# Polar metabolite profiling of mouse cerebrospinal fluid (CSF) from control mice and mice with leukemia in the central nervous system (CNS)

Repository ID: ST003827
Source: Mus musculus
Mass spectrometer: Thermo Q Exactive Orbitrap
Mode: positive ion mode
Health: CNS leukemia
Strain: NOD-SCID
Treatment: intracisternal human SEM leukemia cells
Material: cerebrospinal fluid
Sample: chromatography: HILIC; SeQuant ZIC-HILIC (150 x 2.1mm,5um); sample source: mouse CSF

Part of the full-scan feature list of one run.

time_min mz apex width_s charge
8.86 117.076 4.3e5 13 -
8.89 164.084 2.7e6 13 -
8.89 132.094 2.6e6 6 -
8.89 132.058 1.9e6 10 -
8.89 132.088 1.7e6 8 -
8.89 72.055 1.6e6 11 -
8.89 164.091 1.5e6 27 -
8.89 179.040 1.3e6 6 -
8.89 707.073 1.0e6 11 -
8.89 495.062 9.9e5 10 -
8.89 287.043 9.7e5 8 -
8.89 177.043 9.3e5 11 -
8.89 132.101 6.8e5 13 -
8.89 269.112 6.8e5 79 -
8.89 194.129 5.4e5 8 -
8.89 91.697 5.2e5 16 -
8.92 132.090 2.9e6 13 -
8.92 154.097 2.5e6 19 -
8.92 159.076 2.4e6 16 -
8.92 181.097 1.9e6 16 -
8.92 135.096 1.6e6 14 -
8.92 209.092 1.3e6 27 -
8.92 251.123 1.2e6 43 -
8.92 572.231 1.1e6 6 -
8.92 300.070 7.6e5 48 -
8.92 165.066 7.5e5 41 -
8.92 182.044 6.9e5 21 -
8.92 228.086 5.6e5 43 -
8.92 84.064 3.7e5 17 -
8.94 197.055 2.1e6 17 -
8.94 255.058 8.6e5 6 -
8.94 226.118 8.5e5 19 -
8.97 195.069 7.8e5 16 -
8.97 297.100 4.0e5 10 -
8.97 100.039 3.8e5 16 -
8.99 134.117 3.0e6 17 -
8.99 230.095 1.7e6 19 -
8.99 139.087 1.1e6 30 -
8.99 275.076 9.4e5 25 -
8.99 357.118 8.0e5 6 1
8.99 347.058 7.7e5 25 -
8.99 289.054 4.8e5 10 -
8.99 342.081 4.4e5 13 -
9.02 358.114 2.5e6 11 -
9.02 345.055 2.5e6 13 -
9.02 430.108 2.2e6 11 -
9.02 261.057 1.4e6 13 -
9.02 308.097 1.3e6 22 -
9.02 205.082 1.2e6 14 -
9.02 440.139 9.0e5 14 -
9.02 403.084 8.1e5 27 -
9.02 309.128 7.5e5 17 -
9.02 328.103 7.1e5 11 -
9.02 315.069 6.4e5 13 -
9.02 323.108 6.4e5 25 -
9.02 292.113 6.4e5 16 -
9.02 538.057 6.0e5 8 -
9.02 203.052 5.8e5 8 -
9.02 404.118 5.1e5 16 -
9.02 122.045 5.0e5 14 -
9.02 356.097 4.8e5 14 -
9.02 458.149 4.4e5 35 -
9.02 420.113 4.2e5 13 -
9.05 263.087 2.7e6 38 -
9.05 242.065 2.2e6 11 -
9.05 227.102 2.0e6 75 -
9.05 372.130 1.7e6 14 -
9.05 264.071 1.5e6 13 -
9.05 350.107 1.4e6 38 -
9.05 377.085 1.3e6 11 -
9.05 227.066 1.0e6 40 -
9.05 344.217 1.0e6 17 -
9.05 365.118 9.7e5 17 -
9.05 229.129 9.6e5 10 -
9.05 363.070 9.4e5 8 -
9.05 189.037 8.3e5 6 -
9.05 131.082 7.8e5 24 -
9.05 145.049 7.6e5 13 -
9.05 286.053 7.6e5 8 -
9.05 296.114 7.4e5 13 -
9.05 276.090 6.5e5 10 -
9.05 374.107 6.3e5 17 -
9.05 226.092 5.7e5 8 -
9.05 218.102 5.5e5 21 -
9.05 372.092 5.5e5 11 -
9.05 181.060 5.3e5 13 -
9.05 361.123 5.2e5 11 -
9.05 371.134 4.7e5 11 -
9.05 119.081 4.6e5 84 -
9.05 172.096 4.5e5 8 -
9.05 382.133 4.5e5 16 -
9.05 341.097 4.3e5 10 -
9.05 307.113 3.9e5 8 -
9.05 295.084 3.8e5 11 -
9.07 322.112 2.1e6 21 -
9.07 166.071 2.0e6 11 -
9.07 245.076 1.8e6 13 -
9.07 362.107 1.2e6 14 -
9.07 118.050 1.1e6 30 -
9.07 107.060 1.0e6 73 -
